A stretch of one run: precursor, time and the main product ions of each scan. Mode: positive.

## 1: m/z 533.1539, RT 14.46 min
515.3828, 13%
473.3586, 4%
310.9959, 23%
236.9863, 100%

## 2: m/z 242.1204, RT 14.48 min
225.1102, 39%
224.2482, 100%
223.2050, 12%
211.2686, 6%
206.0368, 9%
205.2462, 8%
196.2397, 16%
185.0748, 5%
184.1295, 7%
182.1575, 70%
172.0828, 5%
169.9699, 5%
169.2170, 8%
156.8046, 14%
143.8784, 4%
139.9677, 6%
134.0959, 11%
122.0363, 10%

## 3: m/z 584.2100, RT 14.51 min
313.0955, 7%
311.0981, 6%
239.0759, 59%
238.0800, 31%
237.0794, 100%

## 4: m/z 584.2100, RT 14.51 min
535.0123, 100%
373.0807, 5%
239.0389, 16%
238.0618, 8%
237.0289, 22%

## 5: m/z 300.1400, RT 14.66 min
283.1600, 100%
282.2253, 55%
281.1447, 4%
272.1443, 10%
265.2175, 6%
259.0287, 22%
239.9924, 35%
215.1368, 12%
211.1390, 4%
177.0941, 10%
176.2152, 14%
171.2168, 10%
164.0226, 46%
134.1158, 7%
129.1052, 6%
127.0877, 5%
123.9302, 4%
83.0581, 5%

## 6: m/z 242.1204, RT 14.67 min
225.1323, 26%
224.0649, 100%
207.2578, 6%
206.1421, 12%
200.1584, 37%
198.0588, 6%
196.1077, 22%
184.0960, 8%
183.0597, 23%
182.0805, 79%
178.0953, 7%
169.1258, 18%
168.0549, 5%
165.1348, 6%
160.1970, 10%
128.1542, 5%
123.0132, 8%
109.0066, 22%
105.0806, 5%
97.9861, 6%
81.0507, 14%
74.1004, 15%

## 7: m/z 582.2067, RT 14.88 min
533.0055, 100%
370.9889, 6%
310.9745, 25%
236.9750, 39%

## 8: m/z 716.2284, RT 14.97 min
429.0883, 12%
371.1018, 5%
359.0287, 37%
355.0701, 100%
341.0176, 49%
299.0619, 21%
285.0098, 29%
281.0513, 29%
266.9992, 16%
237.0795, 70%
225.0428, 11%
223.0639, 16%
221.0844, 5%
149.0449, 14%

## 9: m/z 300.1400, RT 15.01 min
283.1763, 75%
282.0429, 100%
265.2284, 14%
264.2768, 4%
257.0345, 14%
255.1906, 5%
252.1864, 5%
240.1585, 7%
223.1617, 11%
215.9204, 9%
210.0292, 5%
207.2408, 10%
180.0911, 4%
177.1574, 5%
168.1203, 25%
151.9824, 5%
142.1806, 5%
127.0860, 5%
122.9670, 8%
113.9549, 4%

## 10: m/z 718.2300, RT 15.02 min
431.0865, 18%
361.0270, 29%
360.0250, 14%
359.0289, 26%
357.0672, 100%
356.0702, 39%
355.0698, 85%
343.0167, 36%
342.0193, 23%
341.0169, 36%
299.0614, 20%
287.0072, 16%
286.0124, 12%
285.0104, 34%
283.0479, 14%
282.0525, 13%
281.0505, 26%
239.0757, 25%
238.0798, 30%
237.0794, 86%
223.0638, 17%
149.0450, 20%

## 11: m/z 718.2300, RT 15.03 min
683.0335, 63%
669.0991, 62%
668.4399, 23%
667.0645, 5%
652.9035, 12%
521.0695, 7%
447.0250, 36%
446.0989, 16%
445.0618, 15%
430.9702, 100%
430.0172, 38%
429.0465, 41%
373.0801, 20%
372.0416, 9%
371.0472, 13%
357.0173, 14%
355.9582, 7%
355.0648, 11%
341.0229, 4%
297.1165, 5%
281.0055, 5%

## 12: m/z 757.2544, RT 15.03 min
739.5324, 73%
738.4483, 45%
730.3441, 30%
727.3114, 18%
698.5450, 100%
696.9260, 67%
695.8439, 48%
673.1860, 20%
672.5228, 50%
671.8414, 25%
657.4672, 22%
636.3792, 17%
616.7091, 22%
501.2603, 48%
469.3704, 16%
438.4533, 20%
420.7823, 18%
393.9264, 18%
321.1471, 19%
261.9252, 17%
199.1847, 17%
184.1441, 23%

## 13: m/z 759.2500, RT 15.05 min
742.4758, 10%
741.4680, 100%
740.5671, 26%
732.1653, 10%
722.5054, 11%
700.5016, 18%
699.3586, 50%
693.1818, 12%
672.5138, 29%
670.6251, 13%
638.1783, 14%
637.1390, 19%
631.2557, 10%
618.5985, 21%
544.6658, 11%
521.5373, 10%
504.0323, 12%
489.0084, 17%
469.1022, 16%
405.2563, 15%
284.2513, 11%
183.9664, 51%

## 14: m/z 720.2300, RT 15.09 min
685.1157, 98%
671.1458, 89%
670.3608, 24%
655.1353, 17%
466.3884, 12%
465.3808, 17%
449.0101, 25%
448.0683, 34%
447.0697, 31%
446.1942, 20%
433.0292, 87%
432.0215, 49%
431.0115, 100%
430.1601, 14%
429.1097, 13%
374.0796, 14%
373.0713, 27%
372.2102, 12%
359.1426, 21%
358.1508, 19%
356.9941, 15%
356.0038, 15%

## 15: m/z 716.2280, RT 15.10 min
429.0887, 16%
371.1011, 7%
359.0286, 29%
355.0701, 100%
341.0175, 46%
299.0620, 17%
285.0100, 25%
281.0512, 23%
266.9989, 12%
237.0794, 68%
225.0424, 9%
223.0639, 13%
149.0450, 11%

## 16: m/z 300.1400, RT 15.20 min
283.2578, 100%
282.2831, 62%
264.1328, 5%
258.1031, 13%
254.1909, 18%
242.2574, 13%
229.0692, 5%
212.0957, 10%
193.1096, 12%
185.9340, 5%
168.0341, 31%
152.0612, 19%
135.0638, 9%
129.0700, 7%
127.1584, 6%
123.0830, 7%

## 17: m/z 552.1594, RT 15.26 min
503.1076, 19%
415.0369, 60%
359.0285, 11%
344.9769, 7%
341.0178, 14%
326.9655, 6%
299.0617, 73%
281.0512, 100%
221.0845, 12%
167.0551, 4%
163.0605, 5%
149.0448, 31%
147.0656, 9%

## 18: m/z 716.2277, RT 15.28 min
570.8370, 5%
489.9595, 6%
429.0864, 14%
407.2909, 5%
359.0267, 24%
355.0700, 100%
341.0178, 36%
299.0607, 16%
296.8095, 6%
285.0099, 18%
281.0520, 19%
266.9982, 16%
237.0793, 61%
223.0631, 15%
217.1151, 6%
207.0303, 8%
201.8754, 5%
200.1505, 5%
184.0730, 47%
144.0646, 6%
106.0966, 5%

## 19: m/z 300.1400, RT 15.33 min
283.2450, 100%
282.1665, 82%
272.2032, 4%
265.0684, 4%
258.2484, 11%
254.1359, 12%
242.2293, 7%
240.9759, 11%
240.1817, 13%
193.8523, 4%
168.0243, 8%
166.2049, 4%
165.0748, 5%
152.0132, 6%
141.0623, 6%
135.0268, 6%
114.0724, 11%
97.1345, 5%
94.9797, 5%

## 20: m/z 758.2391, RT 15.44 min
475.0022, 25%
460.9504, 29%
415.0369, 27%
371.0649, 7%
359.0285, 23%
355.0699, 36%
344.9746, 7%
341.0173, 23%
326.9681, 8%
299.0613, 17%
297.0457, 54%
285.0103, 11%
281.0507, 30%
266.9974, 5%
225.0439, 11%
223.0630, 8%
221.0841, 19%
185.0759, 8%
184.0732, 100%
167.0536, 5%
149.0448, 41%
147.0661, 10%

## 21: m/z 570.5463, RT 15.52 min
553.3525, 21%
552.3061, 9%
514.3622, 4%
496.4221, 14%
371.2206, 8%
328.2658, 13%
272.2351, 100%
271.2245, 7%
254.2426, 21%
225.1391, 49%
163.1009, 5%
149.0282, 7%
137.0935, 5%
134.9966, 9%
123.0220, 5%

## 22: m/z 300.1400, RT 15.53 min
283.1031, 100%
282.1954, 65%
272.2845, 5%
265.3152, 19%
263.1277, 4%
258.1389, 9%
254.2716, 29%
240.0604, 32%
226.1800, 13%
225.1897, 5%
223.0758, 5%
211.0130, 15%
200.1227, 5%
169.0200, 8%
166.0094, 8%
159.1066, 4%
140.1785, 15%
137.0743, 11%
123.1121, 14%
114.0903, 13%
106.0615, 7%

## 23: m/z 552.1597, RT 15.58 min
503.1075, 18%
415.0370, 59%
359.0287, 10%
344.9768, 8%
341.0177, 14%
326.9661, 6%
299.0617, 73%
281.0512, 100%
237.0795, 8%
221.0844, 11%
163.0604, 6%
149.0449, 31%
147.0657, 9%

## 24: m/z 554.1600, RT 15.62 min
505.1061, 24%
417.0353, 97%
416.0371, 16%
415.0375, 12%
361.0262, 13%
346.9745, 15%
343.0156, 21%
328.9636, 10%
301.0594, 70%
300.0623, 28%
299.0623, 61%
283.0486, 100%
282.0519, 41%
281.0515, 88%
237.0800, 8%
221.0848, 11%
167.0554, 7%
163.0606, 7%
151.0416, 15%
150.0439, 7%
149.0450, 53%
147.0658, 16%

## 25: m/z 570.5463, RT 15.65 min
553.4080, 11%
514.1895, 32%
513.2626, 8%
496.4498, 9%
458.1863, 5%
371.2637, 5%
328.3194, 15%
272.2478, 100%
271.2032, 6%
254.2513, 20%
225.1499, 38%
207.1584, 5%
151.0435, 4%
149.0218, 6%
137.0458, 5%
135.0480, 11%
123.0209, 6%

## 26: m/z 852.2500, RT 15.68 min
817.1138, 17%
610.4951, 8%
592.4526, 33%
570.5123, 33%
356.1161, 5%
355.0002, 7%
282.9508, 100%

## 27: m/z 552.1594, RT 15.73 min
503.1080, 18%
415.0371, 58%
359.0290, 10%
344.9768, 7%
341.0177, 12%
326.9661, 5%
299.0618, 67%
281.0513, 100%
237.0795, 6%
221.0844, 11%
167.0554, 4%
163.0606, 5%
149.0449, 30%
147.0656, 9%

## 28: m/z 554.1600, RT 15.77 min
505.1059, 27%
452.0389, 6%
417.0349, 97%
416.0349, 13%
415.0363, 17%
361.0276, 11%
359.0240, 8%
346.9729, 11%
343.0162, 11%
328.9634, 13%
301.0591, 64%
300.0628, 26%
299.0621, 62%
283.0484, 100%
282.0527, 40%
281.0513, 83%
221.0847, 16%
194.0804, 6%
163.0603, 8%
151.0420, 15%
149.0450, 51%
147.0650, 13%

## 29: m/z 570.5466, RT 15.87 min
553.4044, 5%
496.4977, 13%
328.3209, 13%
272.3242, 100%
254.2914, 25%
225.1613, 48%
207.1614, 6%
163.0370, 5%
149.0355, 7%
137.0758, 5%
135.0056, 8%
123.0610, 6%
121.1278, 5%

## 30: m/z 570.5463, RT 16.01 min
496.4182, 14%
328.3139, 15%
272.2193, 100%
271.2148, 6%
254.2029, 18%
225.0861, 51%
163.0822, 4%
149.0208, 5%
137.0492, 7%
134.9896, 9%
121.0514, 4%

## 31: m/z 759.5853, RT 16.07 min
742.5764, 28%
741.4170, 100%
723.5788, 15%
711.2339, 23%
710.0819, 15%
701.4404, 52%
700.4475, 62%
699.5236, 68%
697.6610, 37%
673.5543, 16%
635.6030, 18%
628.4928, 21%
618.4951, 23%
614.4261, 17%
585.3850, 19%
574.2938, 24%
504.1215, 20%
503.2070, 36%
430.1147, 41%
416.1669, 16%
283.2672, 14%
282.0375, 20%

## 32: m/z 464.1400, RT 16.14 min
431.0854, 34%
361.0258, 78%
360.0309, 10%
359.0282, 13%
343.0149, 100%
342.0168, 17%
341.0161, 21%
225.0435, 5%
223.0633, 8%
151.0410, 8%
149.0448, 19%
147.0658, 4%

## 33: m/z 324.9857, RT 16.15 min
308.0786, 12%
307.2584, 100%
306.2295, 10%
297.2853, 10%
293.2146, 7%
289.3079, 19%
272.3430, 7%
267.2724, 20%
265.1264, 10%
264.1609, 7%
263.1145, 6%
261.1325, 5%
251.1540, 13%
236.9148, 23%
224.1502, 9%
211.0801, 20%
207.0659, 7%
193.1002, 12%
181.1983, 9%
165.1522, 6%
137.0444, 9%
123.1094, 11%

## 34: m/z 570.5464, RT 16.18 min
553.3975, 14%
496.5497, 14%
328.2179, 15%
272.2537, 100%
271.2724, 9%
254.2203, 24%
225.1258, 49%
163.1246, 6%
149.0336, 4%
137.0639, 8%
134.9964, 12%
123.1041, 8%

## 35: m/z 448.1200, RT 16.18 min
362.0266, 81%
361.0267, 31%
360.0296, 21%
344.0156, 100%
343.0148, 48%
342.0185, 23%
340.9945, 5%
327.9855, 11%
326.9817, 6%
324.9713, 6%
151.0412, 15%
150.0435, 8%
149.0448, 33%
149.0215, 4%
148.0656, 6%
147.0652, 7%

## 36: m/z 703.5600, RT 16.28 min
685.5659, 14%
684.5291, 4%
186.0220, 12%
185.0372, 27%
184.0267, 100%

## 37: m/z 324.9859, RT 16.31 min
308.3569, 5%
307.2430, 100%
306.0531, 5%
279.2220, 32%
269.2227, 18%
267.3042, 21%
265.1125, 17%
259.3125, 6%
255.2126, 4%
241.1809, 7%
239.1247, 11%
237.1818, 24%
179.8295, 10%
179.0881, 19%
175.0144, 7%
155.0917, 4%
149.1733, 15%
141.1776, 8%
113.0559, 11%
73.8875, 5%
71.0979, 8%

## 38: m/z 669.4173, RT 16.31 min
637.2446, 16%
626.2289, 14%
611.3636, 20%
555.3040, 100%
503.2831, 16%
501.1971, 12%
499.2399, 84%
284.7706, 14%
248.7968, 14%
240.7461, 15%
222.1000, 13%
172.9547, 11%
151.1990, 12%
121.9698, 14%
119.8423, 15%

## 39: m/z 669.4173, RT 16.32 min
669.4249, 60%
660.7939, 8%
654.5920, 5%
651.5421, 21%
650.3453, 6%
639.5502, 6%
611.3309, 100%
609.3961, 7%
605.5166, 6%
594.7253, 7%
584.2512, 4%
567.6122, 6%
555.6055, 13%
545.5070, 12%
544.4641, 13%
539.2697, 6%
471.5627, 4%
420.3354, 5%
367.3226, 5%

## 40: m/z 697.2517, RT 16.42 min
687.5484, 8%
680.3574, 5%
679.3016, 5%
678.3986, 7%
676.1337, 4%
641.4473, 5%
638.4417, 100%
625.5511, 6%
623.3017, 7%
599.4530, 5%
567.3036, 6%
535.5212, 12%
534.4507, 20%
519.7550, 8%
517.4010, 29%
516.4357, 40%
514.5248, 8%
505.6964, 7%
462.7621, 5%
441.4390, 6%
262.0994, 5%
205.1735, 6%

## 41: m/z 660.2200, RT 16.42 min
313.0954, 8%
241.0722, 13%
240.0767, 23%
239.0759, 100%
238.0800, 50%
237.0794, 89%
165.0572, 5%
163.0604, 8%

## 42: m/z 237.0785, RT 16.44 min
225.0531, 5%
223.1890, 18%
221.1012, 9%
219.0609, 100%
207.0327, 28%
201.1338, 11%
195.0144, 11%
190.8777, 58%
179.0688, 11%
176.9937, 14%
172.1686, 14%
171.1864, 8%
152.9254, 5%
121.1351, 10%
109.1183, 5%
107.1352, 6%
105.0343, 20%
104.0505, 94%
96.1194, 9%
88.9758, 12%
88.0826, 7%
73.0648, 7%

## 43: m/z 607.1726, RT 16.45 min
359.0288, 5%
341.0179, 6%
311.0979, 25%
299.0616, 22%
297.0461, 5%
281.0511, 29%
241.0380, 4%
237.0793, 58%
225.0428, 19%
221.0842, 11%
207.0326, 6%
181.0710, 19%
163.0604, 100%
149.0448, 19%

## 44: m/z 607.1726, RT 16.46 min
429.0337, 4%
385.0361, 73%
355.0302, 5%
311.0700, 82%
281.0888, 6%
237.0494, 100%
180.9409, 4%
162.9681, 81%
148.9818, 6%
132.9387, 7%

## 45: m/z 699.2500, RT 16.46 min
682.4430, 4%
680.6168, 23%
670.5630, 37%
669.3896, 6%
662.6179, 9%
657.5664, 16%
640.5621, 100%
639.3013, 40%
631.1550, 11%
587.2343, 28%
585.9886, 14%
585.3486, 8%
569.6743, 9%
525.1932, 18%
517.3802, 15%
420.0810, 12%
369.2857, 22%
368.3390, 5%
347.1965, 7%
330.2526, 15%
310.3068, 21%
184.0340, 29%

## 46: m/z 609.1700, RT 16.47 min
313.0953, 14%
312.0991, 6%
311.0977, 14%
301.0594, 9%
300.0626, 5%
299.0628, 9%
283.0480, 16%
282.0518, 8%
281.0509, 20%
241.0374, 4%
239.0763, 18%
238.0796, 14%
237.0793, 42%
227.0395, 6%
225.0427, 14%
221.0840, 7%
181.0710, 18%
165.0569, 21%
164.0596, 15%
163.0604, 100%
149.0448, 19%
147.0660, 4%

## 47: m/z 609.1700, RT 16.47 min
387.0041, 65%
386.0407, 27%
385.0048, 32%
313.0364, 54%
312.0190, 37%
311.0043, 53%
281.0039, 5%
238.9803, 39%
237.9939, 26%
236.9844, 87%
206.9992, 5%
180.9633, 7%
164.9619, 23%
163.9382, 22%
162.9321, 100%
148.9923, 8%
132.9415, 6%

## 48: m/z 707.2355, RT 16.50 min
692.1888, 5%
648.4950, 33%
645.0951, 5%
524.4993, 30%
389.2171, 4%
328.0704, 5%
186.0770, 10%
185.0770, 27%
184.0731, 100%
166.9513, 5%

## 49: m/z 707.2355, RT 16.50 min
690.2877, 5%
689.4669, 14%
688.2789, 4%
651.3282, 23%
649.1614, 4%
648.4490, 100%
647.4836, 13%
646.8081, 6%
645.8019, 6%
621.8882, 7%
524.4713, 4%
459.2118, 5%
278.0381, 4%
186.0571, 5%
185.0094, 15%
183.9793, 42%

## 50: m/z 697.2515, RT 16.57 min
680.3484, 13%
679.5183, 10%
662.4385, 7%
649.4232, 26%
641.9578, 7%
639.4864, 18%
638.4408, 100%
612.1595, 21%
562.3644, 9%
555.3776, 8%
540.0301, 7%
535.5205, 10%
534.6005, 21%
516.4550, 10%
497.3201, 15%
453.3943, 8%
438.3506, 7%
431.3114, 12%
359.3672, 7%
283.1845, 10%
239.1083, 8%
179.1989, 12%

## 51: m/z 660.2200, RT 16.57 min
313.0941, 6%
241.0721, 14%
240.0770, 21%
239.0759, 100%
238.0800, 48%
237.0794, 87%
163.0608, 8%

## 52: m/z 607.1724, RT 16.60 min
385.1172, 4%
359.0292, 5%
355.0705, 5%
341.0176, 5%
311.0983, 25%
299.0619, 20%
281.0513, 29%
241.0378, 4%
237.0796, 57%
225.0430, 17%
221.0847, 9%
207.0327, 7%
181.0712, 20%
163.0606, 100%
149.0450, 18%

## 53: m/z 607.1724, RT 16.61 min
551.2626, 10%
385.0113, 73%
311.0476, 79%
281.0362, 5%
237.0283, 100%
207.1085, 5%
180.9789, 5%
162.9681, 85%
148.8946, 6%
132.9884, 7%

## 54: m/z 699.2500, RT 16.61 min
681.4316, 21%
680.6043, 18%
672.9999, 30%
671.0059, 19%
663.2396, 14%
648.9344, 36%
639.3912, 94%
636.0250, 28%
611.5703, 25%
587.4027, 19%
577.8246, 67%
543.6771, 21%
515.4331, 12%
471.3409, 20%
371.1101, 14%
363.2198, 21%
356.0532, 82%
355.0399, 100%
293.0246, 16%
283.1052, 17%
281.0887, 33%
184.0206, 14%

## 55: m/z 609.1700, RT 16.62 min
313.0950, 13%
311.0972, 12%
301.0587, 10%
299.0627, 12%
283.0474, 12%
282.0528, 7%
281.0513, 21%
239.0767, 19%
238.0798, 12%
237.0794, 53%
227.0402, 8%
225.0425, 14%
221.0845, 7%
183.0668, 4%
181.0708, 18%
165.0569, 21%
164.0598, 11%
163.0604, 100%
149.0447, 25%

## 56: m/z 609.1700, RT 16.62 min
592.3971, 7%
591.5100, 15%
590.6497, 19%
553.2694, 5%
431.0323, 6%
387.0838, 63%
386.1257, 25%
385.1090, 41%
357.1486, 5%
313.0949, 45%
312.1355, 33%
311.0946, 52%
283.0778, 7%
281.1180, 7%
239.0442, 59%
238.1215, 27%
237.0566, 92%
207.0933, 8%
165.0508, 22%
164.0887, 30%
163.0861, 100%
133.0063, 14%

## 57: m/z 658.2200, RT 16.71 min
313.0952, 4%
311.0990, 5%
239.0760, 42%
238.0800, 27%
237.0795, 100%
163.0604, 6%

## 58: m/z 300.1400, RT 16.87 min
283.2604, 90%
282.1974, 90%
272.2390, 16%
265.0896, 100%
264.1588, 17%
258.2668, 5%
241.9471, 4%
240.2084, 13%
239.2391, 9%
216.7590, 10%
208.1364, 6%
192.0605, 12%
168.0140, 19%
165.0443, 4%
151.0544, 4%
139.0431, 4%
135.1439, 12%
131.0798, 36%
121.0226, 13%
106.0481, 13%
100.0676, 6%
97.1234, 18%

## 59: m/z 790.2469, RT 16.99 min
429.0885, 12%
415.0369, 8%
371.1012, 4%
359.0287, 36%
355.0699, 100%
341.0175, 46%
311.0977, 4%
299.0617, 28%
285.0097, 33%
281.0512, 42%
266.9990, 16%
237.0794, 75%
225.0431, 12%
223.0637, 17%
221.0845, 4%
184.0733, 24%
149.0449, 16%
147.0657, 6%

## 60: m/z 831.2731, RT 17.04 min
815.5182, 11%
813.5220, 9%
794.0207, 9%
773.4400, 12%
772.4442, 52%
750.5601, 9%
741.2046, 9%
727.0615, 50%
710.9535, 25%
699.1940, 14%
691.7354, 9%
653.1577, 22%
645.2350, 9%
578.0638, 9%
505.1284, 10%
488.9729, 65%
476.1862, 9%
415.2362, 10%
355.1245, 29%
265.0913, 11%
184.8088, 23%
183.9477, 100%

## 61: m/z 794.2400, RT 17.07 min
185.0768, 14%
184.0732, 100%

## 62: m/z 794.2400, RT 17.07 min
759.1373, 14%
745.1196, 24%
744.4869, 13%
735.3123, 26%
523.0852, 4%
520.9855, 7%
507.0869, 18%
506.1587, 12%
505.1364, 15%
504.0713, 5%
447.1161, 7%
433.0570, 7%
432.0139, 8%
431.0438, 11%
430.0757, 5%
373.1379, 4%
356.9835, 5%
283.0451, 5%
281.0653, 9%
185.0836, 14%
183.9976, 100%

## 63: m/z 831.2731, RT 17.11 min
813.7889, 5%
795.6378, 7%
772.5925, 78%
771.4765, 53%
770.5634, 14%
711.5648, 14%
671.2307, 6%
648.4476, 6%
647.5318, 9%
646.5177, 5%
508.3466, 4%
507.3772, 6%
506.5209, 17%
489.5289, 8%
488.4645, 19%
250.2090, 24%
185.0438, 7%
184.0790, 100%

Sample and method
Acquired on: LTQ Velos ETD
Preparation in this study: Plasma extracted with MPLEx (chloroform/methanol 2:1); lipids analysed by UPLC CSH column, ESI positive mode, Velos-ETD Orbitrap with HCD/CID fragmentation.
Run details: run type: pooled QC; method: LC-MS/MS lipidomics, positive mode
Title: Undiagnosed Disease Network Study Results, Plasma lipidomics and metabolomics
